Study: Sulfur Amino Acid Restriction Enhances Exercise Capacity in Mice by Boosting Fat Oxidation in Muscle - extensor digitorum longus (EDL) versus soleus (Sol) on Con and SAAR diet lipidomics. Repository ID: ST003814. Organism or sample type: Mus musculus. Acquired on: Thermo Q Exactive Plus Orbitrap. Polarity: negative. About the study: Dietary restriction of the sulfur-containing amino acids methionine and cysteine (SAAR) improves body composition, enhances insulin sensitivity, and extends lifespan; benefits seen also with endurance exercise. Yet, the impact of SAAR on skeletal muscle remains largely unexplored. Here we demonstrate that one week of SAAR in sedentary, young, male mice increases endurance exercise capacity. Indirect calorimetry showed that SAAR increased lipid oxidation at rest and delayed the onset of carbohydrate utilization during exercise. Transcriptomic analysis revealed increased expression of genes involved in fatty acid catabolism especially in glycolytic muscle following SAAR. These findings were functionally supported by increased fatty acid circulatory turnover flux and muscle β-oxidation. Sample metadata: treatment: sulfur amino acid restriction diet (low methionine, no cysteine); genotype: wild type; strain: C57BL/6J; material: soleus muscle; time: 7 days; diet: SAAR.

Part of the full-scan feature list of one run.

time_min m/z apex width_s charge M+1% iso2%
11.62 271.082 1.8e4 19 - - -
11.62 637.542 1.7e4 9 - - -
11.64 549.489 2.9e4 19 - - -
11.64 299.866 2.7e4 57 - - -
11.64 293.140 2.6e4 16 - - -
11.64 656.512 2.5e4 13 - - -
11.64 267.197 1.8e4 27 - - -
11.64 406.278 1.8e4 6 - - -
11.67 307.265 1.5e5 19 1 22 -
11.67 844.599 4.0e4 37 - - -
11.67 409.369 3.7e4 34 - - -
11.67 706.959 3.6e4 57 - - -
11.67 383.353 2.9e4 36 - - -
11.67 411.385 2.6e4 7 - - -
11.69 623.527 6.4e4 20 1 52 -
11.69 565.521 6.2e4 13 - - -
11.69 510.989 2.0e4 20 - - -
11.69 209.118 2.0e4 12 - - -
11.69 463.234 1.8e4 9 - - -
11.71 397.333 4.6e4 27 - - -
11.71 983.034 3.4e4 9 - - -
11.71 628.517 2.5e4 9 - - -
11.71 685.397 2.1e4 10 - - -
11.74 734.311 5.9e4 9 - - -
11.74 217.850 1.9e4 11 - - -
11.74 719.345 1.7e4 11 - - -
11.76 345.280 1.5e5 20 1 29 -
11.76 843.593 5.4e4 61 - - -
11.76 337.311 4.7e4 23 - - -
11.76 255.106 4.4e4 14 - - -
11.76 758.976 3.3e4 14 - - -
11.76 581.516 2.0e4 13 - - -
11.76 596.534 1.9e4 11 - - -
11.79 807.610 4.6e4 57 - - -
11.79 297.869 3.6e4 54 - - -
11.79 711.010 2.8e4 57 - - -
11.79 945.575 2.8e4 7 - - -
11.79 553.448 2.7e4 13 - - -
11.79 750.306 1.7e4 7 - - -
11.81 689.966 4.4e4 59 - - -
